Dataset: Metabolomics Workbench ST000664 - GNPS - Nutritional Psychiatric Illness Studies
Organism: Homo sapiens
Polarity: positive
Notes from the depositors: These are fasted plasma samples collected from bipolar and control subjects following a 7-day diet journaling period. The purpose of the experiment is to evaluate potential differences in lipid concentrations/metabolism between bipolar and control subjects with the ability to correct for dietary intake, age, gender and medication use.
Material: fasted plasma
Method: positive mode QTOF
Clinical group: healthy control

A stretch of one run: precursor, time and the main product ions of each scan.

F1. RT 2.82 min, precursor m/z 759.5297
295.1953 (30), 313.2059 (7), 369.2317 (12), 387.2425 (7), 429.2526 (100), 447.2647 (3), 607.4619 (8), 625.4733 (11), 699.5048 (42), 759.5287 (76)

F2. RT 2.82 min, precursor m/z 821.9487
295.1992 (5), 331.2790 (2), 353.2649 (3), 429.2428 (3), 491.3619 (3), 525.1675 (3), 581.2385 (13), 581.2593 (2), 637.3082 (78), 637.3571 (2), 652.2405 (2), 654.3327 (27), 656.8094 (40), 659.2853 (100), 660.2866 (9), 762.5175 (4), 821.9401 (3)

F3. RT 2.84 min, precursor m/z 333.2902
57.0721 (7), 58.0758 (4), 71.0848 (6), 81.0696 (4), 85.1014 (4), 86.1047 (4), 95.0895 (4), 110.1161 (4), 123.1165 (3), 124.1174 (4), 137.1397 (5), 150.0671 (3), 207.0306 (6), 241.2456 (18), 259.2541 (6), 313.2676 (8), 313.2805 (3), 315.2828 (100)

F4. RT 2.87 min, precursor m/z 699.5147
199.1688 (3), 200.1705 (1), 295.1926 (36), 313.2032 (8), 368.2644 (3), 369.2388 (53), 369.2968 (2), 387.2423 (25), 405.2603 (3), 429.2506 (7), 461.2739 (3), 534.3642 (2), 551.4437 (3), 607.4637 (28), 625.4700 (41), 639.3057 (4), 639.4899 (18), 699.5099 (100)

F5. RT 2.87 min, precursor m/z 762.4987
295.1945 (16), 313.2039 (3), 369.2290 (6), 387.2383 (3), 431.2570 (1), 432.2259 (65), 450.2414 (2), 607.4393 (1), 625.4617 (2), 625.4838 (3), 699.5001 (3), 700.5035 (7), 762.5038 (100)

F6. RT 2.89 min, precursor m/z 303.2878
59.0646 (45), 71.0844 (8), 89.0583 (35), 107.0708 (100), 135.1186 (28), 138.9690 (17), 158.0513 (24), 165.0732 (19), 242.9572 (23), 285.2151 (57)

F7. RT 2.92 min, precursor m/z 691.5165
116.9658 (6), 184.0735 (51), 185.0766 (10), 195.0348 (100), 217.0153 (4), 335.1308 (6), 379.2665 (4), 437.2047 (4), 497.2737 (9), 497.2954 (8), 497.3539 (8), 527.2364 (8), 569.2434 (6), 631.4231 (13), 631.4561 (5), 649.4247 (5), 655.4268 (29), 689.3181 (12)

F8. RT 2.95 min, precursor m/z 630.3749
83.0868 (3), 100.1122 (19), 119.0846 (13), 133.0656 (3), 235.1564 (2), 263.1282 (6), 279.1227 (1), 307.1202 (4), 397.1972 (6), 411.1857 (8), 531.2695 (60), 568.2429 (2), 595.1155 (2), 630.3755 (100)

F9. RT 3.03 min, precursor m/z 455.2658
321.2096 (100), 335.2285 (8), 339.2252 (12), 353.2332 (2), 395.2467 (20), 397.3135 (3), 455.2660 (62)

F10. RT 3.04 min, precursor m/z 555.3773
59.0621 (7), 207.0358 (11), 208.0316 (7), 223.0648 (20), 224.0663 (16), 266.9982 (19), 268.0004 (21), 281.0529 (16), 282.0506 (19), 298.0782 (6), 355.0716 (36), 356.0706 (62), 371.1031 (49), 372.0999 (100), 520.1474 (7), 538.1404 (14), 538.4370 (8), 555.3742 (37)

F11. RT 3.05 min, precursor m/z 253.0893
59.0630 (39), 88.9372 (3), 116.9682 (68), 134.9784 (6), 152.9885 (3), 195.0356 (100), 253.0888 (11)

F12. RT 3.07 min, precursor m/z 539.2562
59.0655 (4), 104.1106 (6), 107.0508 (13), 131.0849 (9), 159.0817 (42), 166.0610 (5), 184.0741 (51), 195.0368 (10), 264.2352 (4), 356.3303 (13), 477.2566 (32), 479.2048 (10), 483.1769 (10), 483.2281 (8), 504.4063 (13), 521.3793 (35), 522.4238 (59), 539.2609 (100)
